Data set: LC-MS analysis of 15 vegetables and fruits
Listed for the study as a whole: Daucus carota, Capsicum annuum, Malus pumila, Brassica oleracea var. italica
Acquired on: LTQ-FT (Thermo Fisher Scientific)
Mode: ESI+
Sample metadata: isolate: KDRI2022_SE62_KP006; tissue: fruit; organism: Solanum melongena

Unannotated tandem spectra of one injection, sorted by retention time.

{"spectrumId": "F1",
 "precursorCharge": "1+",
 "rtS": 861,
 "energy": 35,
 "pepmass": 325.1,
 "mass": [268.1, 269.2, 288.8, 306.9],
 "relInt": [100, 18, 12, 5]}

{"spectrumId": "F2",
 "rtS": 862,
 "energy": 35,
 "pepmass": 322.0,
 "mass": [277.9, 305.1],
 "relInt": [100, 4]}

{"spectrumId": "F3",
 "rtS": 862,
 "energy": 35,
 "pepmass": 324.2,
 "mass": [268.1],
 "relInt": [100]}

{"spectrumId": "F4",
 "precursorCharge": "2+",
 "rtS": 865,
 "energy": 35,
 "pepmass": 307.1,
 "mass": [129.9, 242.5, 243.1, 269.6, 275.7, 289.0, 298.5, 299.2, 355.1, 356.1, 381.0, 409.1, 484.1, 538.1],
 "relInt": [88, 22, 7, 33, 44, 25, 81, 9, 100, 10, 8, 11, 65, 16]}

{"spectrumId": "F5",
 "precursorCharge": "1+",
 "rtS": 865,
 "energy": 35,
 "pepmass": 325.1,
 "mass": [268.1, 269.2, 288.9, 306.9],
 "relInt": [100, 19, 12, 5]}

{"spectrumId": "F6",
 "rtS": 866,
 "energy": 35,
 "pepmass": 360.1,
 "mass": [157.1, 198.1, 204.0, 229.3, 253.1, 270.1, 271.2, 288.4, 306.8, 314.0, 315.8, 324.9, 342.3, 343.1],
 "relInt": [7, 20, 6, 6, 6, 37, 15, 16, 16, 13, 17, 85, 100, 29]}

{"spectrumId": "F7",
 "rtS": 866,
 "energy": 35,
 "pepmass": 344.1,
 "mass": [269.0, 326.1],
 "relInt": [42, 100]}

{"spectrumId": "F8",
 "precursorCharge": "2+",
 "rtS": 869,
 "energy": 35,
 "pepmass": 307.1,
 "mass": [130.0, 242.7, 260.9, 269.6, 275.6, 288.3, 289.0, 298.5, 299.2, 355.1, 381.1, 409.1, 484.1, 538.1],
 "relInt": [90, 30, 8, 38, 49, 7, 39, 92, 7, 100, 5, 10, 62, 14]}

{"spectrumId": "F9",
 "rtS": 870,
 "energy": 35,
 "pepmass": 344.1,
 "mass": [269.1, 326.1],
 "relInt": [46, 100]}

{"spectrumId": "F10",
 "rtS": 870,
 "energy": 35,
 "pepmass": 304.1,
 "mass": [115.9, 189.0, 258.1, 286.1],
 "relInt": [43, 5, 5, 100]}

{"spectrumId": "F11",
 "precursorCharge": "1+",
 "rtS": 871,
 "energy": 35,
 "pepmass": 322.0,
 "mass": [277.9, 305.2],
 "relInt": [100, 6]}

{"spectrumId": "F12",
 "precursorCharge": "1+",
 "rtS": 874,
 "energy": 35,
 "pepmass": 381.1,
 "mass": [201.0, 219.0, 249.0, 261.1, 264.1, 265.1, 291.0, 308.4, 319.0, 320.8, 345.0, 362.3, 363.2, 371.9],
 "relInt": [45, 45, 5, 8, 6, 5, 67, 6, 100, 8, 18, 13, 43, 5]}

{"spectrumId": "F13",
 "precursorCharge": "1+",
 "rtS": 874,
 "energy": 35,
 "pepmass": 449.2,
 "mass": [133.0, 168.0, 204.0, 229.1, 246.0, 329.3, 336.2, 431.1],
 "relInt": [9, 4, 27, 19, 100, 22, 4, 31]}

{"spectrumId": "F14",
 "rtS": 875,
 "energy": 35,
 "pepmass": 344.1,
 "mass": [225.0, 269.0, 326.1],
 "relInt": [4, 41, 100]}

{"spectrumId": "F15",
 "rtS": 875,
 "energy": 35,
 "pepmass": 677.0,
 "mass": [262.1, 369.0, 458.6, 476.7, 497.3, 503.7, 514.9, 542.5, 547.2, 549.3, 579.2, 633.7, 652.9, 658.2],
 "relInt": [32, 39, 32, 83, 36, 56, 30, 100, 29, 34, 27, 27, 34, 26]}

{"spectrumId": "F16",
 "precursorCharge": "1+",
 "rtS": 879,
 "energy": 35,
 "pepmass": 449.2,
 "mass": [133.0, 204.1, 229.1, 246.1, 329.1, 431.1],
 "relInt": [7, 23, 14, 100, 19, 29]}

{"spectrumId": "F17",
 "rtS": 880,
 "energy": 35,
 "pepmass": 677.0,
 "mass": [380.4, 441.5, 451.0, 458.6, 460.4, 466.3, 561.3, 579.2, 583.5, 596.2, 631.3, 658.6, 659.4, 660.3],
 "relInt": [39, 64, 38, 25, 75, 100, 26, 30, 26, 40, 27, 32, 82, 49]}

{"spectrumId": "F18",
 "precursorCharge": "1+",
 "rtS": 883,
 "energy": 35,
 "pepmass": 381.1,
 "mass": [200.9, 218.9, 260.8, 264.9, 290.2, 291.0, 318.5, 319.1, 320.8, 335.1, 336.8, 345.0, 362.5, 363.1],
 "relInt": [57, 66, 8, 6, 21, 57, 8, 100, 14, 7, 13, 32, 30, 81]}

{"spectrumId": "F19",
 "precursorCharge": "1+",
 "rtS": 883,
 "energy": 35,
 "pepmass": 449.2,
 "mass": [132.9, 203.9, 221.1, 229.2, 246.0, 329.1, 413.3, 431.2],
 "relInt": [5, 22, 5, 14, 100, 22, 5, 30]}

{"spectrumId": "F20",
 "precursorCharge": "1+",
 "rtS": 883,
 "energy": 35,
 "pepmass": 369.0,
 "mass": [248.9, 260.9, 278.9, 308.9, 325.1, 350.9],
 "relInt": [37, 29, 100, 44, 4, 15]}

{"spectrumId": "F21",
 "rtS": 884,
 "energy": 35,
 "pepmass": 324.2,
 "mass": [268.1],
 "relInt": [100]}

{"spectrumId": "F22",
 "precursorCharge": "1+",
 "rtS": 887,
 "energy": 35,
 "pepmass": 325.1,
 "mass": [268.1, 269.2, 288.9, 306.9],
 "relInt": [100, 21, 11, 5]}

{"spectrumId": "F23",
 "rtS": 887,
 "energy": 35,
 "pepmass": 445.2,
 "mass": [245.1, 427.2],
 "relInt": [100, 4]}

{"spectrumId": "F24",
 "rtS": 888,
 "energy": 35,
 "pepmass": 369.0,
 "mass": [248.9, 261.0, 278.8, 308.9, 325.0, 351.1],
 "relInt": [37, 30, 100, 41, 4, 12]}

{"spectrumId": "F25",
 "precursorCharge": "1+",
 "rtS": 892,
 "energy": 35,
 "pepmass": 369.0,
 "mass": [248.9, 261.0, 278.9, 308.9, 324.9, 350.9],
 "relInt": [38, 32, 100, 39, 5, 11]}

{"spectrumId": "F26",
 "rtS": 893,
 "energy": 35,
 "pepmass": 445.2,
 "mass": [187.1, 245.1, 427.3],
 "relInt": [4, 100, 5]}

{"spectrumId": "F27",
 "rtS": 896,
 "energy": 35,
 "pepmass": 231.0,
 "mass": [85.9, 143.0, 158.9, 168.7, 171.0, 183.9, 185.0, 194.0, 195.1, 202.1, 203.1, 212.0, 213.0, 214.0],
 "relInt": [13, 21, 31, 35, 11, 16, 100, 13, 11, 22, 15, 80, 68, 28]}

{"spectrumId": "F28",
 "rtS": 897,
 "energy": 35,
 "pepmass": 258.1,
 "mass": [103.9, 115.9],
 "relInt": [29, 100]}

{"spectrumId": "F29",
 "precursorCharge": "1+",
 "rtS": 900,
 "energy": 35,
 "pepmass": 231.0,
 "mass": [114.2, 114.9, 142.8, 159.0, 168.2, 168.9, 183.9, 184.9, 187.1, 202.1, 203.1, 212.1, 213.1, 214.0],
 "relInt": [12, 14, 18, 21, 11, 31, 20, 100, 20, 24, 19, 66, 52, 48]}

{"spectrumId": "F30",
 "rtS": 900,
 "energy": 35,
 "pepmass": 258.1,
 "mass": [104.0, 116.0],
 "relInt": [29, 100]}

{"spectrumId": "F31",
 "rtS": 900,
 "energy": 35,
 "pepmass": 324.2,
 "mass": [268.1],
 "relInt": [100]}

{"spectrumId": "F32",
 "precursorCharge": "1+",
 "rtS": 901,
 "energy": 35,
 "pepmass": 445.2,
 "mass": [187.0, 245.2, 427.0],
 "relInt": [10, 100, 11]}

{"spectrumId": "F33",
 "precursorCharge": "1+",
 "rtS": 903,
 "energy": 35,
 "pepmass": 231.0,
 "mass": [114.8, 141.8, 142.9, 158.8, 168.8, 184.4, 185.0, 186.9, 189.8, 194.6, 202.1, 212.1, 212.9, 214.1],
 "relInt": [20, 22, 16, 30, 52, 47, 86, 14, 16, 28, 27, 63, 100, 58]}

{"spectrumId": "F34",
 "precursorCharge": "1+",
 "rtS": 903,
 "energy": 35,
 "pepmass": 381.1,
 "mass": [200.9, 218.9, 247.0, 275.0, 276.9, 290.9, 318.9, 336.9, 345.0, 362.9],
 "relInt": [12, 15, 4, 10, 4, 10, 33, 27, 14, 100]}

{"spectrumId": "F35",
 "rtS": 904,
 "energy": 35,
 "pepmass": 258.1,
 "mass": [103.9, 115.9, 240.1],
 "relInt": [34, 100, 5]}

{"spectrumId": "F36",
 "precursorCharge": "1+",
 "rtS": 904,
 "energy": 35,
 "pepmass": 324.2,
 "mass": [268.1],
 "relInt": [100]}

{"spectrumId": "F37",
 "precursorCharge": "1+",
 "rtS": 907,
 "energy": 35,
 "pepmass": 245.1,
 "mass": [112.8, 227.0],
 "relInt": [100, 7]}

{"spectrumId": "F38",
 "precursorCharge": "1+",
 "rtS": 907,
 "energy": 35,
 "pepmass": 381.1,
 "mass": [201.0, 219.0, 274.9, 290.9, 318.9, 337.0, 345.0, 362.9],
 "relInt": [11, 15, 10, 8, 20, 20, 11, 100]}

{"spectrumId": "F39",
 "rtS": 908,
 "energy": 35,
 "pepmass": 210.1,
 "mass": [174.9, 192.8],
 "relInt": [6, 100]}

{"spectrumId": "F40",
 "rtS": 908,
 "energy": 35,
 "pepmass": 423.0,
 "mass": [230.9, 242.9, 261.1, 272.3, 315.1, 317.1, 361.0, 377.3, 378.3, 387.2, 403.1, 404.1, 405.0],
 "relInt": [10, 4, 5, 4, 4, 5, 13, 5, 5, 4, 32, 6, 100]}

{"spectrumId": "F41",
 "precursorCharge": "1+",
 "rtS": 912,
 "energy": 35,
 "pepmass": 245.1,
 "mass": [112.8, 227.0],
 "relInt": [100, 8]}

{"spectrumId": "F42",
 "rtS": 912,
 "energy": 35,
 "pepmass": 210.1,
 "mass": [174.9, 192.8],
 "relInt": [6, 100]}

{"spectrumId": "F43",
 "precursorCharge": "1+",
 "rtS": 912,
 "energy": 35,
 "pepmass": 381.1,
 "mass": [200.9, 218.9, 274.9, 291.0, 318.9, 336.9, 344.9, 362.9],
 "relInt": [11, 10, 13, 5, 16, 17, 15, 100]}

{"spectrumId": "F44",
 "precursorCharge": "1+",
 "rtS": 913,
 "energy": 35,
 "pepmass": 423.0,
 "mass": [299.0, 333.0, 361.0, 377.1, 387.0, 403.1, 404.9],
 "relInt": [4, 5, 10, 4, 10, 30, 100]}

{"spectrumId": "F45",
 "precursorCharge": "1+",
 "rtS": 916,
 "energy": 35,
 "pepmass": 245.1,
 "mass": [112.8, 227.1],
 "relInt": [100, 6]}

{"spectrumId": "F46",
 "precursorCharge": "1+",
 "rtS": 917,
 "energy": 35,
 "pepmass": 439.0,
 "mass": [333.1, 376.9, 393.9, 395.0, 403.0, 420.9],
 "relInt": [8, 4, 14, 9, 9, 100]}

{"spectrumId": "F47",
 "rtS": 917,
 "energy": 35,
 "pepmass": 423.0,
 "mass": [230.9, 316.9, 333.0, 361.1, 379.0, 387.1, 402.9, 405.0],
 "relInt": [5, 7, 6, 12, 4, 5, 12, 100]}

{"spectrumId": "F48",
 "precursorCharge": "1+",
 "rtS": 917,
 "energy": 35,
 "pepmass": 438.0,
 "mass": [393.9, 420.0],
 "relInt": [100, 4]}

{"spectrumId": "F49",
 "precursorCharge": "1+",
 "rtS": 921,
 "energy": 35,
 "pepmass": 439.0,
 "mass": [332.9, 377.0, 393.9, 395.0, 402.9, 420.9],
 "relInt": [9, 6, 17, 13, 11, 100]}

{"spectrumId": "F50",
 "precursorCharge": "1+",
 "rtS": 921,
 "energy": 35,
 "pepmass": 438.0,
 "mass": [394.0],
 "relInt": [100]}

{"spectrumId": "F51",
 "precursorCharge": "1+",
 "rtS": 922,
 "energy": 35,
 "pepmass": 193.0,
 "mass": [146.8, 156.9, 164.7, 174.9],
 "relInt": [29, 21, 5, 100]}

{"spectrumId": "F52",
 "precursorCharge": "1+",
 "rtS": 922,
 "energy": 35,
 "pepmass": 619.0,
 "mass": [427.0, 439.0, 600.5],
 "relInt": [100, 26, 4]}

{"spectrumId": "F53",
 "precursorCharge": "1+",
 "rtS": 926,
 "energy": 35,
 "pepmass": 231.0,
 "mass": [129.9, 139.8, 140.8, 141.9, 143.1, 159.0, 183.1, 184.4, 185.2, 195.1, 202.0, 203.1, 212.1, 212.9],
 "relInt": [16, 10, 14, 9, 10, 26, 28, 46, 13, 9, 38, 18, 53, 100]}

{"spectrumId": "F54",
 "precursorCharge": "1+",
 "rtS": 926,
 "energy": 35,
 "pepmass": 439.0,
 "mass": [333.0, 377.0, 394.0, 395.1, 402.9, 420.9],
 "relInt": [8, 5, 14, 14, 11, 100]}

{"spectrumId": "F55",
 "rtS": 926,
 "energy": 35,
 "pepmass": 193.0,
 "mass": [146.9, 156.9, 164.7, 174.9],
 "relInt": [30, 20, 5, 100]}

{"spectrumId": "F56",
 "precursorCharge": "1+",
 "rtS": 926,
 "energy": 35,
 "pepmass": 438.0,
 "mass": [394.0, 420.0],
 "relInt": [100, 5]}

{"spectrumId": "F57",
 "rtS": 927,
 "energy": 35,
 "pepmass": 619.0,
 "mass": [427.0, 439.0, 600.7],
 "relInt": [100, 26, 7]}

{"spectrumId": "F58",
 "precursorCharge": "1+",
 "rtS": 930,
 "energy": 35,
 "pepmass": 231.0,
 "mass": [137.8, 140.0, 143.0, 158.9, 165.8, 171.0, 185.0, 189.2, 193.8, 201.1, 202.2, 211.9, 213.0, 214.0],
 "relInt": [12, 16, 29, 53, 16, 11, 86, 21, 48, 13, 96, 98, 100, 34]}

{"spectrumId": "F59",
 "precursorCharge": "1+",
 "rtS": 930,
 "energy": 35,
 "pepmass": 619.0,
 "mass": [426.5, 427.1, 438.9, 442.9, 600.4],
 "relInt": [9, 100, 17, 6, 14]}

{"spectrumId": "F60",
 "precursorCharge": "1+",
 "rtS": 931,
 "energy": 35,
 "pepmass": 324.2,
 "mass": [268.1],
 "relInt": [100]}

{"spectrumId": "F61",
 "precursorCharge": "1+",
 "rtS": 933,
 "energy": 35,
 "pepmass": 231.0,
 "mass": [85.8, 142.0, 159.1, 160.0, 166.1, 184.0, 184.9, 194.2, 195.1, 202.0, 203.1, 212.0, 212.8, 214.1],
 "relInt": [13, 9, 10, 8, 14, 10, 50, 9, 14, 44, 24, 39, 100, 13]}

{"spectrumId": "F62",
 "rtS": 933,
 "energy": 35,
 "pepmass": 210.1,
 "mass": [174.9, 192.8],
 "relInt": [6, 100]}

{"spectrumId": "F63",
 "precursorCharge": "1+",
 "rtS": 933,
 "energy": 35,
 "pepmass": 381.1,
 "mass": [201.0, 219.0, 275.0, 291.0, 319.0, 335.0, 335.9, 337.0, 345.0, 362.9],
 "relInt": [10, 6, 12, 5, 17, 6, 5, 28, 8, 100]}

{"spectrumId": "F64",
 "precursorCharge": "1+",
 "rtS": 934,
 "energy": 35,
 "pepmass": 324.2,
 "mass": [268.1],
 "relInt": [100]}

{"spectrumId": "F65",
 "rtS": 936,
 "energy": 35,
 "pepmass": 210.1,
 "mass": [174.9, 192.8],
 "relInt": [6, 100]}

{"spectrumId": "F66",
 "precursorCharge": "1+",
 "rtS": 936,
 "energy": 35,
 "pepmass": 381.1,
 "mass": [200.9, 219.0, 275.0, 290.9, 319.0, 337.0, 344.9, 362.9],
 "relInt": [9, 13, 11, 5, 18, 30, 14, 100]}

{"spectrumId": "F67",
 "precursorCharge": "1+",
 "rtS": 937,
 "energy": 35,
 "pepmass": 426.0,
 "mass": [307.0, 319.0, 336.8, 367.0, 383.1, 391.0, 408.3, 409.0],
 "relInt": [63, 75, 100, 52, 9, 13, 7, 75]}

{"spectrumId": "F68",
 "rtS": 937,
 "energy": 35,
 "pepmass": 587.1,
 "mass": [395.1, 407.0, 568.8],
 "relInt": [100, 17, 14]}

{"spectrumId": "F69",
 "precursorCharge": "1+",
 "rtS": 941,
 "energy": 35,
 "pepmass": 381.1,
 "mass": [200.9, 218.9, 274.9, 277.0, 291.0, 319.0, 337.0, 344.9, 363.0],
 "relInt": [8, 7, 10, 4, 10, 15, 30, 10, 100]}

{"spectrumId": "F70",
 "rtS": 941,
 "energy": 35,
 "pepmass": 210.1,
 "mass": [174.9, 192.9],
 "relInt": [6, 100]}

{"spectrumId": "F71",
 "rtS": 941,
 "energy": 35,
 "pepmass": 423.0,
 "mass": [230.8, 283.2, 360.8, 362.7, 377.1, 402.9, 405.0],
 "relInt": [13, 5, 8, 5, 18, 42, 100]}

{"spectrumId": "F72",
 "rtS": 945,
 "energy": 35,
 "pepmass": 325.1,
 "mass": [268.1, 269.1, 288.9],
 "relInt": [100, 21, 9]}

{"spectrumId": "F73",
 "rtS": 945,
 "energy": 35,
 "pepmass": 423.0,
 "mass": [231.1, 243.1, 289.6, 299.0, 332.9, 359.2, 360.9, 363.2, 377.1, 378.6, 403.0, 404.4, 405.0, 405.6],
 "relInt": [7, 6, 10, 9, 11, 9, 10, 9, 13, 11, 85, 17, 100, 13]}

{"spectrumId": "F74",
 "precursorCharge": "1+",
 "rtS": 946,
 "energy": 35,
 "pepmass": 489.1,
 "mass": [179.0, 194.9, 339.1, 342.3, 347.6, 354.8, 383.1, 390.8, 425.1, 427.0, 445.0, 453.1, 470.3, 471.2],
 "relInt": [14, 19, 24, 26, 14, 48, 46, 51, 22, 17, 18, 25, 26, 100]}

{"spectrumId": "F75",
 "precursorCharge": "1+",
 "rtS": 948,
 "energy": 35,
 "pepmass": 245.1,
 "mass": [112.8],
 "relInt": [100]}

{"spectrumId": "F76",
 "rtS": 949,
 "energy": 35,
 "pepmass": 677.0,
 "mass": [368.0, 433.0, 445.1, 485.0, 496.9, 543.0, 546.9, 579.1, 657.1],
 "relInt": [18, 39, 72, 36, 91, 100, 42, 35, 20]}

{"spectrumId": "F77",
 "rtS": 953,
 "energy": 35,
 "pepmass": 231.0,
 "mass": [85.9, 144.0, 159.0, 168.0, 168.9, 184.1, 185.0, 194.0, 195.0, 202.0, 203.1, 212.1, 213.1, 214.2],
 "relInt": [17, 18, 41, 14, 19, 15, 65, 27, 32, 20, 16, 100, 70, 13]}

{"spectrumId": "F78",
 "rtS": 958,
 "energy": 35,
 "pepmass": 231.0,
 "mass": [144.0, 158.9, 165.9, 168.6, 170.8, 184.1, 185.0, 187.0, 189.8, 195.1, 202.2, 212.1, 213.0, 214.0],
 "relInt": [9, 20, 8, 18, 10, 22, 70, 11, 9, 12, 31, 83, 100, 27]}

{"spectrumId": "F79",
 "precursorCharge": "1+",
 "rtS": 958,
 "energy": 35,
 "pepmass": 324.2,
 "mass": [268.1],
 "relInt": [100]}

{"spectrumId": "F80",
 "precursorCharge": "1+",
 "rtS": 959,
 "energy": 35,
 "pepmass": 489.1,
 "mass": [244.8, 297.1, 308.7, 313.0, 329.0, 355.1, 399.3, 401.3, 425.1, 434.8, 459.2, 470.3, 471.2, 472.3],
 "relInt": [43, 69, 35, 64, 38, 66, 66, 41, 30, 72, 46, 38, 100, 32]}

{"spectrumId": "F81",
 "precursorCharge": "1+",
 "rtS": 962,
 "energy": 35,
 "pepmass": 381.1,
 "mass": [200.9, 219.0, 249.0, 275.1, 290.9, 319.0, 335.2, 336.1, 337.1, 345.0, 363.0],
 "relInt": [16, 15, 6, 8, 20, 30, 4, 7, 46, 11, 100]}

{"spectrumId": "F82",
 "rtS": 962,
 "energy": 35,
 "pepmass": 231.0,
 "mass": [85.9, 97.9, 158.8, 168.9, 183.8, 184.9, 187.0, 194.1, 195.1, 202.0, 203.0, 212.0, 213.0, 214.2],
 "relInt": [14, 13, 28, 30, 16, 65, 13, 13, 15, 28, 21, 100, 76, 16]}

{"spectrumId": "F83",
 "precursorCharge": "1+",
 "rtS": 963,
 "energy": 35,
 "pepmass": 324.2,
 "mass": [268.1],
 "relInt": [100]}

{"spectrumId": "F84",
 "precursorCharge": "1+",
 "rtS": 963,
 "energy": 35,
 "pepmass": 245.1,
 "mass": [83.9, 112.9, 113.9, 156.0, 173.9, 186.1, 200.1, 210.0, 217.9, 228.1, 229.2],
 "relInt": [19, 63, 61, 42, 7, 6, 9, 6, 7, 100, 5]}

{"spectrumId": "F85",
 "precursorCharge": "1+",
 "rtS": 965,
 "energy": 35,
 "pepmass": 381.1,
 "mass": [200.9, 219.0, 247.0, 274.9, 290.8, 308.3, 319.0, 336.0, 337.0, 345.0, 362.9],
 "relInt": [20, 16, 5, 9, 13, 8, 27, 13, 56, 9, 100]}

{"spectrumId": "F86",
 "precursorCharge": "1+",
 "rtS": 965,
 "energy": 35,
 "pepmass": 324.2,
 "mass": [268.1],
 "relInt": [100]}

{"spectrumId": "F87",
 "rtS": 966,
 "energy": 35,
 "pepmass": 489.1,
 "mass": [227.2, 245.0, 295.0, 357.4, 360.2, 378.1, 381.3, 390.8, 391.9, 397.0, 401.0, 445.3, 459.1, 471.1],
 "relInt": [15, 30, 16, 16, 30, 16, 27, 28, 22, 38, 61, 30, 13, 100]}

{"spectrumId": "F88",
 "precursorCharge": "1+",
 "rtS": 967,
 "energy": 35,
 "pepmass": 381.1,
 "mass": [200.9, 219.0, 247.0, 270.0, 275.0, 290.9, 319.0, 335.0, 336.9, 344.9, 363.0],
 "relInt": [12, 23, 4, 4, 12, 21, 28, 5, 73, 14, 100]}

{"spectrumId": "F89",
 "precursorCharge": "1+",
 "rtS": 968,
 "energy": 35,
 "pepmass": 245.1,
 "mass": [83.9, 112.8, 113.9, 155.9, 174.0, 200.0, 205.0, 210.1, 218.0, 228.0, 229.0],
 "relInt": [8, 80, 65, 30, 10, 6, 4, 6, 7, 100, 5]}

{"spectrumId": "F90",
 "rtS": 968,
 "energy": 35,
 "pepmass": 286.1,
 "mass": [123.1, 123.9, 147.0, 163.2, 185.0, 225.1, 225.9, 236.0, 250.0, 254.1, 258.1, 268.1, 269.1, 277.4],
 "relInt": [10, 100, 7, 6, 10, 7, 4, 9, 5, 13, 4, 33, 4, 5]}

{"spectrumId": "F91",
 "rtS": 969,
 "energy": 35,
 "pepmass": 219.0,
 "mass": [89.8, 105.9, 144.9, 159.1, 173.0, 175.1, 177.0, 183.0, 191.0, 201.0, 201.9],
 "relInt": [5, 7, 5, 4, 24, 7, 4, 4, 49, 100, 17]}
